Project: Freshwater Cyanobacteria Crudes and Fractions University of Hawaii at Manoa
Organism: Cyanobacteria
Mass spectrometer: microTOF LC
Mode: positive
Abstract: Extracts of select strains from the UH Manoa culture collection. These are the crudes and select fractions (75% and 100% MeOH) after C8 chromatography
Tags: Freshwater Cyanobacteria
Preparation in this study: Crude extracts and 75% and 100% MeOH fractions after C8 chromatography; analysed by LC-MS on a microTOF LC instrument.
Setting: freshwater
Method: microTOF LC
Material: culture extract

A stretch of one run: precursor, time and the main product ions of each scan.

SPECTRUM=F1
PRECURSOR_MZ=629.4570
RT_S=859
         m/z            I
-------------------------
    164.9918         2367
    223.0670         2443
    268.0814         2825
    279.1908         2367
    371.2388         2213
    387.2592         2137
    425.1396         2213
    428.7881         2520
    485.3370         2213
    617.7903         2900
    620.6296         2367
    626.3945         3740
    626.9044         2290
    629.4642        10000

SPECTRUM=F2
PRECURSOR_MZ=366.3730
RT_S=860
         m/z            I
-------------------------
    204.8790          182
    209.0792          150
    216.2180          166
    244.0157          166
    277.3022          199
    284.2944        10000
    284.8206          150
    285.2961         2861
    286.3026          386
    296.9142          172
    312.0628          236
    320.9993          156
    324.3265          247
    366.3719         7017

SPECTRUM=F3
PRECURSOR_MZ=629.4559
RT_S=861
         m/z            I
-------------------------
    233.0393         5555
    278.2797         5743
    311.2176         6665
    319.3796         6298
    371.2498         6853
    387.2647        10000
    388.3048         6298
    429.2863         9633
    485.3447         6110
    488.3227         7408
    601.4283         8335
    612.9042         6298
    625.3232         6110
    627.4291         7225

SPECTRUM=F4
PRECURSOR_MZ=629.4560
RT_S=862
         m/z            I
-------------------------
    214.1583         5998
    313.2125         3732
    329.2020         4265
    355.2863         4666
    369.2627         4932
    371.2344         5867
    387.2439         4399
    427.3021         5998
    445.3188         6796
    460.2865         3999
    485.3447         5465
    543.3784        10000
    596.3992         3866
    612.5660         3999

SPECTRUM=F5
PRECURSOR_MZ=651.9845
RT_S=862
         m/z            I
-------------------------
    205.1163         1958
    395.2920         4895
    400.6741         2448
    420.7610         1958
    426.2049         2028
    441.2947         1888
    501.3148         1958
    606.3568         2168
    611.2483         2098
    648.4299         2798
    648.6014         2238
    648.7590         2028
    649.4410        10000
    649.9008         1958

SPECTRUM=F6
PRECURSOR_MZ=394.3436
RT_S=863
         m/z            I
-------------------------
    176.0023          540
    229.9068          667
    253.0598          635
    271.1272          603
    273.1041          698
    279.9623          952
    309.1419          667
    310.9040          952
    314.1495          889
    323.2589          603
    336.9301         1333
    354.3618          540
    386.2350          793
    394.3461        10000

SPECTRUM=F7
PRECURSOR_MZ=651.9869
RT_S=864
         m/z            I
-------------------------
    263.2502         2126
    344.9691         2284
    347.1273         2362
    366.0238         2598
    533.7654         2441
    577.0376         2520
    581.7481         2520
    586.2462         2126
    589.3990         2047
    613.1409         2756
    648.4507         4724
    648.9202         3623
    649.4376        10000
    649.9125         2756

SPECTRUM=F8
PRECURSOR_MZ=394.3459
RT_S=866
         m/z            I
-------------------------
    185.0112          614
    249.2715          468
    255.0920          818
    265.1982          526
    281.0193          673
    288.1920          643
    309.8708          526
    312.3106          877
    322.2683          702
    323.2532          789
    334.2210          731
    378.2093          760
    392.3474          555
    394.3431        10000

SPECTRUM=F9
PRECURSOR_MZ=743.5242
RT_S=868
         m/z            I
-------------------------
    149.0455          951
    299.0608         1691
    341.7798          916
    348.1375         1057
    355.0941          916
    421.1926          951
    542.3414         1162
    575.7215         1021
    580.3345         1267
    623.0776         1057
    660.2936         1373
    682.9915          986
    741.5646         1444
    743.5300        10000

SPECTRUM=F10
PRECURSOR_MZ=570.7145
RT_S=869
         m/z            I
-------------------------
    227.0451         2012
    254.1460         1207
    264.2958         1666
    280.2931         1724
    332.8356         1437
    363.3336         1840
    400.3424         1207
    413.2761         1954
    485.3728         1437
    546.3123         1552
    561.3433         1379
    568.8626         1322
    569.1178         2759
    570.7099        10000

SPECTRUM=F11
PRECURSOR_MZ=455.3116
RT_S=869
         m/z            I
-------------------------
    167.0781         2250
    210.0904         2666
    247.1324         2333
    248.1054         3250
    260.1022         2583
    286.0857         2500
    290.1523        10000
    323.0240         3167
    326.1293         8999
    328.1193         2333
    379.0887         3667
    399.0741         2749
    413.2740         2167
    453.3549         3916

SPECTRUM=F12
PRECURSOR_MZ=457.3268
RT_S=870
         m/z            I
-------------------------
    198.0930         1353
    210.0936         1311
    234.0940         1004
    276.1358          820
    290.1505         2542
    291.1544         2377
    326.1355         1906
    327.1316          820
    335.0256          656
    352.0735          697
    370.0716          656
    395.1428          656
    455.3167         2213
    457.3248        10000

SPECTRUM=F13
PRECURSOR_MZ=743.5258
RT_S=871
         m/z            I
-------------------------
    269.1993         1268
    299.1192         1232
    327.9576         1051
    359.0087         1631
    366.3654         1051
    422.2137         1051
    424.2201         1268
    435.2671         1087
    507.3128         1196
    614.2147         1232
    714.2607         1051
    740.3915         1087
    741.5703         1051
    743.5248        10000

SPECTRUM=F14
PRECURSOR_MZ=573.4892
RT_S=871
         m/z            I
-------------------------
    229.0763         1829
    263.1571         1658
    271.2427         1486
    276.9521         1543
    384.3456         1829
    389.2310         1829
    410.8564         1943
    462.1072         1600
    553.4873         2114
    570.7115         8916
    571.0540         4971
    571.3929         6914
    571.7175         1886
    573.4858        10000

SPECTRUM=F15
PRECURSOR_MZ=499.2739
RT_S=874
         m/z            I
-------------------------
    222.1444          263
    229.9164          199
    235.9874          191
    236.9774          295
    286.2690          247
    382.2614          175
    416.8865          207
    455.3031          590
    458.2647          183
    459.3024          191
    480.2185          199
    496.3319          207
    497.3843         1451
    499.2721        10000

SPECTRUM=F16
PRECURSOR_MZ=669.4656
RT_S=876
         m/z            I
-------------------------
    180.0764          260
    276.1676          243
    278.1875         1250
    279.1894          931
    357.0789          260
    377.1258          252
    404.1449          529
    581.0104          260
    622.0381          302
    629.0588          285
    648.4391          277
    662.8530          260
    667.5058          369
    669.4678        10000

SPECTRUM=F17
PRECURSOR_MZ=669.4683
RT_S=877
         m/z            I
-------------------------
    173.1471          196
    278.1908          826
    279.1870          205
    332.0918          269
    350.1262          249
    377.1450          381
    438.3313          176
    546.6699          176
    632.2764          171
    663.4752          215
    664.3293          191
    665.6072          171
    666.4618          191
    669.4659        10000

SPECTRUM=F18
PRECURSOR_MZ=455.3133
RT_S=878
         m/z            I
-------------------------
    172.0751         1975
    173.1304         1790
    198.0841         1729
    260.1071         3579
    261.1033         2778
    290.1494         2593
    326.1250         6914
    327.1385         3025
    352.0735         1729
    376.8716         1729
    413.2585         2161
    415.2872         1790
    453.3525        10000
    455.3083         5679

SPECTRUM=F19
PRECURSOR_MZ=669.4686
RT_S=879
         m/z            I
-------------------------
    161.1254           64
    194.0940           62
    278.1909          201
    350.1147           81
    367.1198           69
    396.1572           71
    455.3321           69
    561.3380           73
    566.9453           86
    570.4416           81
    574.0403           64
    607.0634           75
    659.7532           64
    669.4675        10000

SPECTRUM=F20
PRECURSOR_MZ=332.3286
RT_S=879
         m/z            I
-------------------------
    129.9776          988
    225.0325         2035
    240.2723         2209
    241.2715         1395
    254.8681         1395
    262.1343          930
    269.1784          465
    271.1902         1454
    274.1374         1395
    276.1782          581
    286.2690         1047
    287.1649         1221
    329.1709          814
    332.3291        10000

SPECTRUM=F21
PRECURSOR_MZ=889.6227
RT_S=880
         m/z            I
-------------------------
    227.1994          243
    313.1335          197
    377.1315          223
    612.9042          223
    619.9628          230
    636.7885          177
    646.4279          177
    651.9012          177
    672.9664          184
    812.5582          243
    885.6629          262
    886.2360          210
    887.1319          203
    889.6246        10000

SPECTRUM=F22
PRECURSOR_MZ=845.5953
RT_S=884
         m/z            I
-------------------------
    222.1116          126
    380.0587          111
    522.2672          122
    629.2186          172
    669.4814          115
    669.9767          115
    712.2008          134
    743.1905          115
    811.3230          168
    842.5895          126
    843.1002          157
    843.6315          145
    844.0571          172
    845.5961        10000

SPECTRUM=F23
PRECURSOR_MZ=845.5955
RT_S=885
         m/z            I
-------------------------
    239.0688          254
    256.2233          206
    511.2112          262
    603.4094          214
    650.9088          214
    670.4883          254
    671.4625          277
    729.2279          222
    758.1002          246
    841.6323          238
    842.5847          285
    843.5740          658
    844.0704          674
    845.5981        10000

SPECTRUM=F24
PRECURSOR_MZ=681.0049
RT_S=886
         m/z            I
-------------------------
    196.1152         1774
    222.0969         1675
    223.1336         1331
    278.2030         2463
    359.1295         1331
    386.1348         1675
    387.2755         1428
    460.2865         1626
    497.3692         1626
    531.4264         1527
    621.6782         1921
    677.4567        10000
    677.9484         4482
    678.4534         2610

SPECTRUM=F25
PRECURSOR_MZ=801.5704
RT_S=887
         m/z            I
-------------------------
    167.0534          103
    184.8899          110
    261.1754          116
    299.0599           91
    456.1384           85
    516.4999           91
    525.8424           97
    565.3224           88
    669.4983           97
    669.9738          107
    670.4883           94
    797.9571           97
    799.5603          122
    801.5737        10000

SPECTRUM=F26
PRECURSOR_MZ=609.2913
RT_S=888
         m/z            I
-------------------------
    223.1336         1508
    246.2213         1256
    282.2686         1608
    284.9009         1608
    293.0276         1407
    312.2993         2061
    327.2229         8896
    355.0821         1709
    362.1195         1356
    471.2671         2512
    605.6948         1608
    607.3859         2764
    607.7335         1458
    609.2891        10000

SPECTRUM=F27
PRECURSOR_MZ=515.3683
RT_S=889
         m/z            I
-------------------------
    252.8773          386
    274.8027          303
    287.1615          220
    288.1703          372
    290.7950          303
    314.8730          317
    327.1155          496
    425.4551          248
    449.2756          234
    453.7997          248
    511.3409          441
    512.3706          275
    513.4115          950
    515.3705        10000

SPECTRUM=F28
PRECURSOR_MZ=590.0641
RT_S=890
         m/z            I
-------------------------
    247.0522          849
    281.2865          932
    437.9577          904
    500.4446          932
    514.2857          849
    527.8616          795
    546.2377          877
    586.1691         1041
    586.7991         1068
    587.1721         1425
    587.4364         2165
    588.3633         1370
    588.5132         1068
    590.0623        10000

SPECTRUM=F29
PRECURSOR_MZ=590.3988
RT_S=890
         m/z            I
-------------------------
    282.2787         1455
    283.2892          890
    290.1649          861
    309.3212         1247
    332.9985          861
    505.8064         1069
    529.0925          979
    556.3892         1336
    568.8441          890
    583.3020         1216
    586.4623          861
    587.5206         1989
    588.1486         1158
    590.3978        10000

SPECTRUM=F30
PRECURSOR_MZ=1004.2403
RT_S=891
         m/z            I
-------------------------
    225.0421         1128
    285.0062         1712
    299.0607         2256
    359.0208         1790
    360.0250         2062
    429.0918         1089
    430.0777         1089
    696.5015         1128
    819.7514         1401
    893.5037         1168
    914.2200         1128
    981.1251         1362
    994.4880         1478
   1004.2498        10000

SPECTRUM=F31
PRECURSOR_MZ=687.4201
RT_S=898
         m/z            I
-------------------------
    206.2591          330
    295.2250          364
    356.0677          352
    415.2612          352
    486.3564          375
    606.7806          602
    610.3030          318
    669.4158          341
    670.4315          466
    670.9340          443
    679.4643          454
    684.4749          341
    685.4519          920
    687.4196        10000

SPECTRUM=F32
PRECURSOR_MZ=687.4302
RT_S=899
         m/z            I
-------------------------
    226.1048         2688
    236.9970         2941
    450.1272         2269
    521.0006         2437
    561.3584         2437
    575.3544         2269
    602.4462         3109
    633.9284         3194
    645.2847         3696
    646.2496         2269
    684.5837         2437
    684.9420         2604
    685.4461        10000
    685.7764         2941

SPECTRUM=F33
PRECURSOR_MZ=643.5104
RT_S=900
         m/z            I
-------------------------
    248.8892          995
    259.1601          640
    283.2570         1943
    312.2993          735
    325.9175          640
    469.3548          924
    471.3615         1019
    472.1784          640
    579.3214          616
    640.4450         1208
    640.5662          711
    640.9477         1445
    641.4740          711
    643.5154        10000

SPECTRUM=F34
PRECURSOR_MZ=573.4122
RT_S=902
         m/z            I
-------------------------
    282.2644          183
    287.1592          137
    345.2031         1083
    346.2015          351
    347.2104          188
    416.1580          127
    510.4332          137
    532.5291          168
    570.0335          208
    570.5762          229
    570.7190          341
    571.0507          219
    571.4217          264
    573.4117        10000

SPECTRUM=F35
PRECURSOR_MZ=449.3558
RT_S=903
         m/z            I
-------------------------
    227.0547         7811
    235.1460         6877
    259.1294         8751
    278.1840         8436
    343.1364         5627
    343.2309        10000
    344.1408         5627
    375.2522         6562
    385.1083         7186
    388.0913         8436
    394.1551         7501
    405.3136         7186
    434.3499         5937
    446.3188         9375

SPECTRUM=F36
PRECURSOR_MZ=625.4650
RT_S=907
         m/z            I
-------------------------
    268.9797          446
    341.3589          629
    351.9659          393
    540.0065          459
    540.9913          603
    554.3882          498
    556.4005          406
    560.0150          590
    579.5591          577
    622.0290         3105
    623.0287         1572
    623.4189          406
    623.5115         1022
    625.4641        10000

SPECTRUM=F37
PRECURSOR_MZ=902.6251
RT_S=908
         m/z            I
-------------------------
    164.9836          507
    235.0091          525
    313.1786          544
    540.7689          657
    553.3937         1069
    554.3724          525
    625.4028          600
    661.9655          563
    678.3017          563
    694.6018          600
    769.5160          732
    815.5698          525
    852.0615          600
    902.6273        10000

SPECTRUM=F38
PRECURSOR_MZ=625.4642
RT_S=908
         m/z            I
-------------------------
    171.9497         1163
    282.2816         1295
    319.2657         1163
    393.9726         1462
    455.9750         1163
    494.0125         1163
    516.4419         1395
    558.0056         1163
    622.0306        10000
    623.0317         2260
    623.3950         1760
    623.5043         1893
    623.7302         1163
    625.4683        10000

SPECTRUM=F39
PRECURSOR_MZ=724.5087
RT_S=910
         m/z            I
-------------------------
    493.2462         3860
    511.2495         3464
    549.3127         3728
    567.3183         4956
    605.3699         4692
    606.3732         3071
    623.3859         4956
    641.3812         2062
    661.4383         6885
    662.4429         3904
    679.4448        10000
    680.4490         4124
    685.4353         4912
    686.4316         1798

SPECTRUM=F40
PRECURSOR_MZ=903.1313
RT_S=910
         m/z            I
-------------------------
    238.1564          669
    472.2338          780
    709.5494          724
    713.9030          808
    776.3389          724
    835.5098          696
    885.6896          891
    889.4497          724
    896.1923          808
    899.5702          836
    899.9638          780
    901.2040         1086
    901.6136         4235
    903.1298        10000

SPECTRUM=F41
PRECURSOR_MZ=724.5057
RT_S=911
         m/z            I
-------------------------
    494.2646         4851
    495.2614         3762
    511.2679         5942
    549.3052         4556
    551.3168         3960
    567.3228         6533
    623.3729        10000
    661.4518         7622
    679.4491         6138
    680.4527         9009
    685.4427         8516
    686.4437         6338
    697.4776         3862
    698.4922         5146

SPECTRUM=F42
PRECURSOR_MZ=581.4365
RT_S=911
         m/z            I
-------------------------
    163.0732          887
    281.2901         1089
    305.1982         1331
    308.2795         1049
    325.0550         1089
    334.3026         1331
    341.1909         1169
    360.9802         1008
    414.2745         1129
    427.2188          927
    446.2407         1290
    578.5392         1250
    579.4521         1008
    581.4380        10000

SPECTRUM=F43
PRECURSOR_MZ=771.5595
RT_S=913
         m/z            I
-------------------------
    155.0663          589
    232.0964          732
    332.1731          671
    395.2695          529
    485.4852          529
    541.3324          691
    581.4560          589
    593.3519          508
    601.5787          589
    714.2437          529
    729.4344          651
    755.6099          712
    767.5140          630
    771.5541        10000

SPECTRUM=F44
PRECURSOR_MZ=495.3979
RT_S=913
         m/z            I
-------------------------
    267.0595         1076
    270.3196         1166
    301.8111         1166
    318.7875         1973
    325.8025          942
    336.8131          986
    394.4082          897
    426.7973         1031
    491.3456          942
    492.3810         1479
    492.5254         1345
    493.2267         1121
    493.3926         1256
    495.4003        10000

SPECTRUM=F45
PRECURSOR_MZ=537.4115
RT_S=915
         m/z            I
-------------------------
    250.2549         1250
    273.7892          954
    282.2871         1151
    364.1846          888
    372.1592          921
    380.7922          987
    426.8034          987
    429.3559          987
    444.7876          987
    501.2863          888
    513.8955          954
    517.3259          921
    522.4858         1053
    537.4127        10000

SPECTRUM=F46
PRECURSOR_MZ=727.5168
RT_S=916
         m/z            I
-------------------------
    269.0843          131
    621.9007          168
    641.3806          140
    656.9564          192
    670.4387          253
    683.3695          168
    685.4350          786
    686.4490          276
    687.4467          173
    724.0020          145
    724.3693          136
    724.6331          159
    725.5888          136
    727.5140        10000

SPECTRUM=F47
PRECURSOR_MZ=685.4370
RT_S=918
         m/z            I
-------------------------
    233.0490         1722
    255.2651         1111
    274.0635         1611
    345.2178         1945
    397.3380         1666
    415.0404         1166
    415.3131         1500
    456.3154         1166
    559.4570         1278
    579.5209         1722
    597.4115         1111
    682.3325         1278
    682.4793         1333
    683.5085        10000

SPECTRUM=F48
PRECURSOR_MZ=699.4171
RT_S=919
         m/z            I
-------------------------
    397.7193           93
    418.2412          109
    509.1235           81
    561.9778           81
    653.2527           78
    654.5731          115
    661.0965           90
    679.4477           96
    683.5746           87
    692.0170           84
    695.6942           78
    696.5514           84
    696.9869          143
    699.4182        10000

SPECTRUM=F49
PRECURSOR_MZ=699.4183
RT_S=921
         m/z            I
-------------------------
    184.0674          702
    188.0147          726
    281.1368          775
    350.0670          629
    392.8274          654
    459.2018          775
    461.2580          581
    521.2480          629
    591.6097          775
    626.6628          605
    627.2853          654
    640.5581          702
    696.8048          944
    699.4222        10000

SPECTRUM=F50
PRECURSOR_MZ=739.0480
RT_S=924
         m/z            I
-------------------------
    212.1134         2354
    227.1994         2942
    387.2755         2942
    463.3455        10000
    522.1798         3362
    620.4073         3613
    691.4135         2437
    691.9332         2605
    722.3929         2605
    735.5110         5884
    736.0090         6553
    736.5002         5713
    737.0021         2942
    737.5196         3276

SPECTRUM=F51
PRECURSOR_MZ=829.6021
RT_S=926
         m/z            I
-------------------------
    242.0580          468
    290.1757          486
    299.1150          468
    327.1616          486
    449.3026          486
    547.2960          594
    625.4188          648
    630.4344          594
    696.3333          504
    699.3306          468
    723.5034          701
    727.5075          935
    769.6044          558
    829.5986        10000

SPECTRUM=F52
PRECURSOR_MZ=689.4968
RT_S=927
         m/z            I
-------------------------
    343.9701          437
    351.2965          505
    392.2590          437
    412.2789          491
    441.3794          423
    461.2890         1187
    587.3057          600
    588.3162          423
    643.3647          546
    644.3926          587
    686.4672          587
    687.2453         1201
    687.4675          491
    689.4985        10000

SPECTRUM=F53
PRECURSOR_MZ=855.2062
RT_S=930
         m/z            I
-------------------------
    286.9955         1025
    355.0619         2686
    356.0602          989
    359.0132         1096
    371.1024         2120
    372.0902          954
    391.3380         1096
    431.0880         1166
    475.0083          989
    580.9335         1201
    746.4561         1237
    853.2647         1520
    853.6809          989
    855.2100        10000

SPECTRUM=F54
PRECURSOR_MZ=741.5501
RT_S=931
         m/z            I
-------------------------
    282.2709          346
    369.8019          346
    435.3237          383
    463.3506         2888
    464.3566          765
    491.2333          444
    566.9756          395
    625.3869          346
    654.4916          383
    673.1318          358
    683.4202         1235
    736.1642          358
    739.5733          420
    741.5477        10000

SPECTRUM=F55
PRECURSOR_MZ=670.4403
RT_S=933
         m/z            I
-------------------------
    401.1292         2747
    402.1282          902
    457.1962         3748
    458.1906         1904
    496.2609         1383
    513.2563        10000
    514.2611         3987
    569.3189         7695
    570.3183         3428
    625.3850         7715
    626.3782         1743
    629.3744         1182
    630.3699         1462
    667.5450         1583

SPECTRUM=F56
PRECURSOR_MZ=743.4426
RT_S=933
         m/z            I
-------------------------
    398.3043          380
    463.3493         1793
    464.3540          867
    497.2786          356
    509.0085          380
    559.1555          392
    635.1809          356
    635.5069          380
    683.4210          701
    684.4340          416
    710.7215          475
    740.7126          380
    741.5516         2162
    743.4412        10000

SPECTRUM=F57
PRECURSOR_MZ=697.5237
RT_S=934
         m/z            I
-------------------------
    285.0085          213
    341.0260          277
    382.2116          256
    427.1661          224
    429.2766          224
    559.0801          362
    579.5209          277
    581.3792          277
    587.4971          245
    629.3785          245
    630.4744          341
    676.4767          245
    695.5306          362
    697.5186        10000

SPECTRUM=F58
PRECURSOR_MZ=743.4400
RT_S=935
         m/z            I
-------------------------
    369.2750         1646
    461.2896         2469
    463.3515         8105
    464.3507         4115
    493.2408         1583
    540.3836         1709
    553.5023         1899
    556.3854         1773
    633.4919         1773
    636.1774         2026
    684.4324         1836
    703.3653         1709
    714.3970         1646
    741.5403        10000

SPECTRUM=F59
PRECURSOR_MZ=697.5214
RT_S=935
         m/z            I
-------------------------
    257.0914          642
    305.1759          703
    311.2863          673
    345.0638          826
    453.0125          765
    497.3407         1193
    526.1932          856
    589.3929          856
    613.4882          887
    645.6016         1162
    681.6086          673
    694.4570          642
    695.5360          795
    697.5228        10000

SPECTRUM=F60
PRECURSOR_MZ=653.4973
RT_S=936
         m/z            I
-------------------------
    231.0972          241
    303.2524          287
    319.1974          264
    427.0344          310
    551.3298          425
    564.3073          241
    574.5291          241
    582.5325          276
    607.3932          264
    620.5820          310
    629.1067          437
    650.0908          333
    650.6160          322
    653.4949        10000
